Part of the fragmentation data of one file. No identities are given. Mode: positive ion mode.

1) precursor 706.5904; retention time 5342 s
86.097(2.9)
87.099(2.5)
184.072(100.0)
185.077(15.5)
706.592(17.4)

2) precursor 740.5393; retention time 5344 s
44.050(3.8)
55.055(3.0)
79.056(3.7)
83.085(3.7)
184.072(52.9)
263.241(3.1)
599.503(100.0)
599.820(2.1)
600.505(11.1)
602.019(3.2)
681.453(2.6)

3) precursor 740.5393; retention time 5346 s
44.050(2.5)
69.068(2.4)
81.070(3.9)
83.086(4.2)
163.149(2.0)
184.073(26.7)
263.232(3.8)
599.502(100.0)
599.730(2.6)
600.509(11.0)
723.587(4.0)
727.580(2.8)

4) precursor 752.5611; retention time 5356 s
184.072(100.0)
201.171(7.2)
752.563(90.7)

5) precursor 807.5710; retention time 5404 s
86.097(3.0)
104.104(2.2)
146.981(2.3)
184.073(100.0)
624.506(3.2)
625.523(2.4)
748.491(2.5)
807.570(17.9)

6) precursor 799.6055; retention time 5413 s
184.072(90.0)
185.079(12.4)
186.074(5.7)
326.003(10.6)
527.324(2.8)
544.340(51.6)
545.344(100.0)
546.265(2.2)
546.347(21.6)
546.396(4.5)
567.702(2.1)
766.557(4.7)
767.569(12.8)
768.568(10.7)

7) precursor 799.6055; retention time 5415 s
123.116(4.0)
184.073(100.0)
185.075(11.4)
478.315(6.1)
527.329(2.0)
544.338(35.6)
545.345(69.3)
546.118(2.5)
601.149(2.1)
767.577(32.8)
768.338(2.0)
768.585(5.3)
799.595(8.1)

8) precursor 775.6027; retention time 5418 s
184.047(3.8)
184.073(100.0)
185.074(36.6)
520.339(49.3)
521.342(88.2)
522.342(7.2)
552.501(3.1)
577.556(2.3)
743.579(37.8)
744.571(4.0)
775.594(24.1)

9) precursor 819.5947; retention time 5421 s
86.096(11.0)
104.116(3.3)
109.101(4.6)
146.982(4.3)
184.073(100.0)
185.073(5.3)
636.500(2.6)
760.488(13.0)
819.597(70.8)

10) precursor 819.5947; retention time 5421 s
86.097(2.8)
104.108(2.6)
124.998(3.7)
184.072(100.0)
185.075(24.1)
187.077(2.8)
502.308(3.0)
533.379(2.4)
614.507(2.4)
636.508(3.8)
759.490(4.5)
760.492(3.4)
819.604(98.8)

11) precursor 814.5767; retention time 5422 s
184.072(100.0)
185.080(10.5)
186.076(10.5)
187.079(12.1)
631.501(6.7)
755.499(13.2)
756.460(3.4)
756.490(5.0)

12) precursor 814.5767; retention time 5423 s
184.073(37.8)
185.075(20.2)
186.074(22.3)
360.761(1.1)
454.710(0.9)
463.331(4.6)
590.817(1.8)
631.493(27.7)
755.496(22.1)
795.555(1.7)
814.566(100.0)

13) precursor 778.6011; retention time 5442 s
137.128(5.4)
164.005(31.9)
184.070(100.0)
185.075(24.7)
185.113(2.5)
609.516(50.9)
637.534(65.4)
736.658(4.2)

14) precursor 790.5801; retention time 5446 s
146.980(20.1)
184.074(38.9)
185.076(84.8)
185.972(4.3)
186.076(100.0)
186.122(4.5)
187.078(23.7)
427.266(5.8)
790.571(60.8)

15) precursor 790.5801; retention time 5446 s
71.072(100.0)
71.102(3.1)
184.071(35.0)
185.076(78.2)
186.076(52.8)
187.079(52.0)
188.073(12.8)
544.974(24.1)

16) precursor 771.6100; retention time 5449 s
86.095(8.1)
184.072(100.0)
185.075(26.6)
771.608(70.3)

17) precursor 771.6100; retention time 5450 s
184.073(100.0)
185.075(10.3)
771.609(49.6)

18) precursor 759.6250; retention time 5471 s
90.089(2.5)
184.073(100.0)
185.073(2.7)

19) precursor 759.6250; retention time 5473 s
86.096(6.6)
184.073(100.0)
185.076(8.3)
604.536(2.6)

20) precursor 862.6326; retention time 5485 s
86.097(4.0)
104.107(4.1)
124.999(2.7)
184.071(100.0)
210.090(2.9)
862.629(73.0)

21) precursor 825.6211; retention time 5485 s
184.073(100.0)
185.075(10.9)
825.616(56.4)

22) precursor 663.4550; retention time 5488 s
439.190(26.1)
495.262(60.1)
495.963(4.3)
551.324(72.7)
606.945(3.1)
607.387(100.0)
608.213(6.3)
608.410(8.6)
663.448(62.2)

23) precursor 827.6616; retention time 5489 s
45.045(58.8)
86.094(38.1)
184.072(100.0)
185.073(30.4)
545.344(25.4)

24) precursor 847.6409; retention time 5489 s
184.071(100.0)
185.076(8.3)
353.226(16.4)
427.432(10.2)

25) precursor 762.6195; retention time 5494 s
184.073(100.0)
185.076(10.3)
186.078(7.7)

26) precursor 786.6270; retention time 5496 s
124.999(2.5)
184.073(100.0)
185.076(13.4)

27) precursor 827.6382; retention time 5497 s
184.072(100.0)
185.076(16.7)
478.321(3.2)
506.361(4.8)
544.335(37.6)
545.337(49.4)
794.586(2.1)
795.604(31.1)

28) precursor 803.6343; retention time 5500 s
135.120(3.1)
184.072(100.0)
185.075(17.5)
186.075(7.3)
311.309(2.8)
385.261(4.3)
386.280(11.6)
387.274(2.8)
418.308(2.9)
520.209(2.7)
520.291(5.2)
520.340(38.0)
521.069(4.8)
521.344(58.8)
521.426(7.5)
549.377(2.9)
662.555(3.8)
760.523(2.7)
770.606(4.1)
771.602(23.9)
772.625(5.6)
803.629(31.0)

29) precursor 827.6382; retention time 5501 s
184.072(100.0)
185.076(14.2)
186.076(6.2)
187.079(6.7)
241.097(2.8)
282.274(3.5)
544.333(25.7)
545.345(69.5)
580.528(2.5)
603.353(2.5)
614.556(2.4)
648.634(7.4)
666.643(19.2)
795.602(24.2)
808.545(2.4)

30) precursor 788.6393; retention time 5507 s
184.073(100.0)
185.075(10.5)
186.077(5.9)

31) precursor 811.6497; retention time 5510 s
86.097(2.0)
184.073(100.0)
185.077(2.7)
752.529(3.8)
811.661(15.0)

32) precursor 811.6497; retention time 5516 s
184.073(100.0)
185.075(2.3)

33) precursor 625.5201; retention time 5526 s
59.048(25.7)
93.071(12.9)
95.084(11.1)
111.118(11.3)
117.068(15.0)
119.084(13.6)
163.148(29.3)
185.136(12.6)
187.144(14.4)
203.177(34.0)
243.206(22.4)
247.236(18.5)
259.164(17.7)
265.253(16.9)
269.228(23.4)
270.227(14.8)
287.232(14.3)
339.286(84.0)
341.299(9.5)
393.297(15.2)
541.440(6.2)
625.517(100.0)

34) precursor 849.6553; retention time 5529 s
60.080(2.1)
184.072(100.0)
185.076(11.6)
186.075(2.2)
849.652(75.9)

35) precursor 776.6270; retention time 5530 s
86.097(2.5)
184.073(100.0)
185.076(18.5)
186.076(10.9)
776.621(30.1)

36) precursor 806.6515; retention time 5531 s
86.097(3.6)
125.001(1.1)
171.100(1.1)
184.072(40.7)
185.076(6.2)
186.079(1.6)
238.250(1.1)
359.251(1.5)
361.263(1.1)
415.297(2.4)
421.307(1.4)
481.312(1.3)
623.495(1.1)
624.564(3.8)
665.587(8.5)
666.580(2.8)
738.309(2.2)
747.536(1.5)
748.566(6.3)
806.645(100.0)

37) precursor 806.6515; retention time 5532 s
86.100(2.7)
97.100(3.2)
165.159(3.3)
184.073(44.8)
185.075(7.8)
362.342(1.8)
388.284(3.6)
419.310(1.0)
547.192(1.7)
624.575(5.5)
665.575(2.5)
676.522(1.3)
747.483(2.0)
748.557(7.8)
749.502(0.9)
773.604(1.3)
773.651(1.3)
788.672(1.1)
806.646(100.0)

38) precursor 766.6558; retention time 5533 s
120.963(6.8)
184.070(25.6)
264.264(44.3)
282.280(31.5)
308.298(15.2)
349.270(10.2)
361.273(20.8)
406.310(5.0)
435.309(14.2)
586.595(35.1)
588.587(5.1)
590.665(4.0)
601.516(5.2)
601.541(3.6)
604.470(4.3)
604.603(17.2)
625.512(4.1)
625.564(5.6)
626.530(3.6)
706.040(10.1)
707.479(6.4)
766.655(100.0)

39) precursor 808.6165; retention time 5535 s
56.050(3.2)
86.058(2.2)
86.096(3.6)
104.105(5.6)
153.126(5.5)
184.072(100.0)
522.047(2.7)
529.315(3.4)
625.536(2.1)
667.589(3.2)
749.500(3.1)
749.558(5.7)
750.572(5.6)
808.612(67.7)

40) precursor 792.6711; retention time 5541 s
79.056(8.2)
84.089(1.8)
86.059(27.5)
184.071(34.6)
185.076(10.0)
186.082(3.4)
252.276(2.0)
264.268(77.6)
265.141(4.6)
361.263(1.9)
387.296(17.8)
389.297(2.8)
415.313(6.6)
510.286(2.0)
607.545(3.4)
612.605(29.7)
614.619(2.9)
630.599(6.9)
749.494(5.1)
757.552(10.5)
762.447(4.4)
792.670(100.0)

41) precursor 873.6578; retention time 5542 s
86.096(3.9)
184.072(100.0)
185.076(10.6)
873.655(73.3)

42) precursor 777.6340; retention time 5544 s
123.080(5.3)
184.072(100.0)
185.074(11.2)
186.075(9.5)
187.078(10.7)
281.184(2.9)
392.289(8.4)
617.010(3.1)
637.533(2.0)
728.578(2.0)

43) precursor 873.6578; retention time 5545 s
98.985(3.5)
125.001(2.1)
146.982(3.6)
184.073(57.2)
185.076(4.5)
213.124(2.8)
573.351(2.0)
605.476(1.2)
681.570(1.4)
747.547(1.2)
814.490(1.6)
814.570(2.3)
815.627(1.2)
818.058(1.5)
855.567(1.7)
873.652(100.0)

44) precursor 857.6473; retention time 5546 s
184.072(85.1)
185.076(11.6)
283.014(1.8)
857.645(100.0)

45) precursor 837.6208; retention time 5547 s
86.096(3.3)
146.982(6.6)
184.073(100.0)
185.074(2.7)
654.548(5.1)
778.543(10.1)
837.617(65.4)

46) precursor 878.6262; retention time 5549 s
86.097(2.8)
146.982(6.9)
184.072(10.7)
238.081(2.7)
244.065(4.4)
245.223(1.2)
286.986(1.8)
321.258(2.5)
535.268(1.9)
542.322(1.3)
544.336(4.4)
599.490(5.9)
600.519(3.1)
601.516(5.1)
602.510(1.6)
639.568(1.4)
695.556(15.3)
738.651(1.7)
812.554(1.3)
819.554(12.8)
846.655(1.2)
878.624(100.0)

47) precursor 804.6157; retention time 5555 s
44.050(2.2)
86.096(2.5)
92.058(2.3)
135.115(4.1)
184.072(100.0)
185.075(18.6)
186.076(14.3)
385.272(42.2)
386.273(6.8)
420.324(18.9)
421.317(2.6)
508.276(3.8)
522.354(40.2)
523.352(5.4)
663.570(3.7)
772.620(13.0)
786.571(2.2)

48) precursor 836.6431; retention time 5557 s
57.034(4.0)
86.095(5.9)
146.980(6.4)
184.072(88.0)
185.072(2.5)
192.769(1.8)
335.062(1.8)
385.267(3.4)
576.357(2.1)
576.505(16.7)
653.603(5.8)
777.546(4.5)
777.597(10.2)
778.534(3.3)
778.601(3.1)
836.654(100.0)

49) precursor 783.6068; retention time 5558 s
45.045(8.0)
71.085(5.7)
99.116(23.5)
121.048(10.3)
130.058(3.5)
184.071(77.8)
185.070(2.7)
198.837(2.7)
313.270(8.9)
337.272(4.1)
358.303(5.3)
363.276(6.6)
364.278(8.0)
410.367(2.9)
421.321(10.5)
422.321(3.1)
640.577(3.4)
641.585(8.5)
642.587(100.0)
643.587(10.7)
643.770(3.3)
740.565(3.5)

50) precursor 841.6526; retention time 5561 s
184.072(100.0)
185.076(18.6)
841.652(90.2)

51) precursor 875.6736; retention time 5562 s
86.096(2.5)
184.073(92.7)
185.076(10.1)
875.670(100.0)

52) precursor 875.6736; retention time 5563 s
184.072(97.4)
185.076(11.6)
599.502(2.1)
875.670(100.0)

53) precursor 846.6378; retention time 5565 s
86.096(6.9)
93.072(1.2)
146.981(2.6)
184.072(55.8)
185.076(3.4)
641.591(2.3)
663.567(1.1)
664.598(2.1)
787.558(13.9)
788.588(6.6)
846.635(100.0)

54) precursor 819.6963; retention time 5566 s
157.107(12.8)
184.074(100.0)
184.163(3.7)
224.101(2.7)
773.439(4.7)
819.695(31.0)

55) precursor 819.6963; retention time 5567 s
184.072(100.0)
787.660(7.2)
791.530(7.8)
819.693(34.4)

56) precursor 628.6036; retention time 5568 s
262.252(100.0)
264.270(17.6)
409.796(20.9)

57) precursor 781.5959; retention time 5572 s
44.050(64.5)
69.069(99.0)
69.097(5.6)
72.078(53.9)
86.063(100.0)
119.126(30.2)
184.074(97.6)
184.116(4.4)
251.250(30.4)
339.282(98.1)
360.981(16.3)
361.271(84.2)
361.845(16.0)
362.838(10.9)
393.334(66.9)
487.139(42.9)
641.579(19.1)

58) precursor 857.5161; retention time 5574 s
109.063(10.9)
597.403(13.9)
783.246(9.7)
809.655(31.6)
836.669(5.0)
857.524(100.0)

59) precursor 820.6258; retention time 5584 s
184.068(60.4)
186.070(12.4)
187.071(20.4)
266.274(8.7)
313.275(19.4)
506.373(4.9)
665.604(11.3)
761.538(44.2)
762.589(2.7)
820.630(100.0)

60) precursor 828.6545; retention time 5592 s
86.096(6.8)
184.073(100.0)
185.076(11.0)
186.077(3.9)
206.015(2.2)
379.312(2.7)
828.651(76.0)

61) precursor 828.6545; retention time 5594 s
71.048(2.8)
86.096(3.7)
184.072(100.0)
185.076(20.5)
186.076(7.6)
744.455(3.0)
828.655(57.3)

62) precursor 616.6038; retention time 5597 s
56.049(6.5)
67.049(4.8)
81.070(4.3)
149.133(2.6)
245.230(5.9)
248.234(3.0)
250.249(11.6)
262.252(100.0)
263.250(4.9)
264.264(2.1)
280.261(38.6)
586.576(3.2)
587.606(2.8)
598.584(4.9)
616.598(38.4)

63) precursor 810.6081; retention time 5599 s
86.095(5.1)
98.982(2.1)
104.105(2.0)
184.072(100.0)
474.365(5.6)
617.319(3.1)
667.598(6.3)
675.780(3.8)
751.493(3.9)
752.567(4.5)
810.602(40.0)

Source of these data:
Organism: Homo sapiens
MS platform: 6545 Q-TOF LC/MS
Data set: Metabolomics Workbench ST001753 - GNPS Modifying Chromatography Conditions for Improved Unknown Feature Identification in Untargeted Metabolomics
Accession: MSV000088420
